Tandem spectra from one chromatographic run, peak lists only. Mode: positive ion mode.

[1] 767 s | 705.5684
strong (>30%): 365.1352
medium (5-30%): 184.0692 311.2934 366.1343 495.2545 551.3315 552.3417 607.3927 639.5000 663.4514 685.4393 703.5629 705.5604
weak (<5%): 167.1119 220.1765 226.9496 351.7318 367.1442 395.2804 429.2818 664.4393 702.5326

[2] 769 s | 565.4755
strong (>30%): 226.9504 565.4777
medium (5-30%): 93.1042 111.0815 123.1021 158.9640 184.8902 249.2257 251.1636 254.0466 255.2271 261.1024 262.2219 266.0925 282.2803 291.1698 295.1812 310.3175 311.3129 327.3244 365.1342 563.8399

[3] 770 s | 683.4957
strong (>30%): 117.0905 175.1333 233.1751 337.1034 338.1050 365.1363 366.1370 447.2893 505.3326 607.3898 621.4136 663.4534 664.4565
medium (5-30%): 215.1458 291.2162 389.2465 438.2870 467.3080 563.3789 564.3812 608.4007 679.4637

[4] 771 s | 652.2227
strong (>30%): 337.1042
medium (5-30%): 255.2293 338.1063
weak (<5%): 256.2346

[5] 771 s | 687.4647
strong (>30%): 685.4350
medium (5-30%): 117.0891 157.1248 175.1305 215.1424 286.8587 380.2538 409.7698 438.2879 447.2861 448.2929 467.3139 496.3309 505.3398 563.3745 564.3989 621.4239 679.4511 685.5489 687.4683
weak (<5%): 206.1395 680.4735

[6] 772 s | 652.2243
strong (>30%): 337.1037
medium (5-30%): 255.2316 338.1056
weak (<5%): 337.1514 339.1093

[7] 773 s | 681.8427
strong (>30%): 337.1025 365.1339 366.1378
medium (5-30%): 115.0733 117.0903 157.1228 175.1325 233.1741 291.2201 338.1077 387.2345 389.2454 447.2904 505.3291 563.3708 607.3914 608.3967 621.4145 663.4523 664.4551 679.4583 679.5291

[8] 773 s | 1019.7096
strong (>30%): 186.1222 1016.2539 1016.7263 1017.7324 1019.7109
medium (5-30%): 117.0890 157.1195 159.1390 175.1312 215.1420 233.1709 235.1602 302.2258 389.7697 476.3348 621.4577 679.4633 745.4959 795.5607 853.5955 1017.2152 1018.2067

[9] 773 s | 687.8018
strong (>30%): 409.2646 685.4329
medium (5-30%): 99.0806 117.0927 175.1309 197.1146 233.1733 313.1911 389.2509 438.2880 447.2931 467.3145 467.8108 505.3285 554.3753 554.8652 563.3686 621.4214 622.4176 679.4548 680.4622 687.8010

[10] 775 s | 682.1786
strong (>30%): 337.1047 365.1328 366.1372
medium (5-30%): 115.0763 117.0904 157.1227 175.1313 215.1394 233.1735 338.1065 367.1386 389.2469 447.2899 505.3318 506.3358 563.3723 607.3945 621.4136 663.4536 664.4492 679.4609 679.5513

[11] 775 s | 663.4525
strong (>30%): 311.2925 661.5374
medium (5-30%): 97.0713 124.0860 158.9711 215.1599 226.9485 233.1716 269.2475 273.1857 365.1333 389.2411 493.3169 495.2810 505.3280 524.3375 563.3660 607.4003 608.3932 621.4086 660.5303 661.4797

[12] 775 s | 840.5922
strong (>30%): 175.1317 838.6378
medium (5-30%): 115.0759 157.1216 215.1480 226.9478 233.1749 291.2139 302.2053 306.2017 325.2251 362.9300 389.2758 438.2825 447.3050 554.3795 563.3641 679.4548 680.6628 775.5646 795.5383 837.6599

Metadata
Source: Homo sapiens
Acquired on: maXis
Study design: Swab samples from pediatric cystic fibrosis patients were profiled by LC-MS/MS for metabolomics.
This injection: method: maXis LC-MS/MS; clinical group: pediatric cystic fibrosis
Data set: Pediatric CF samples
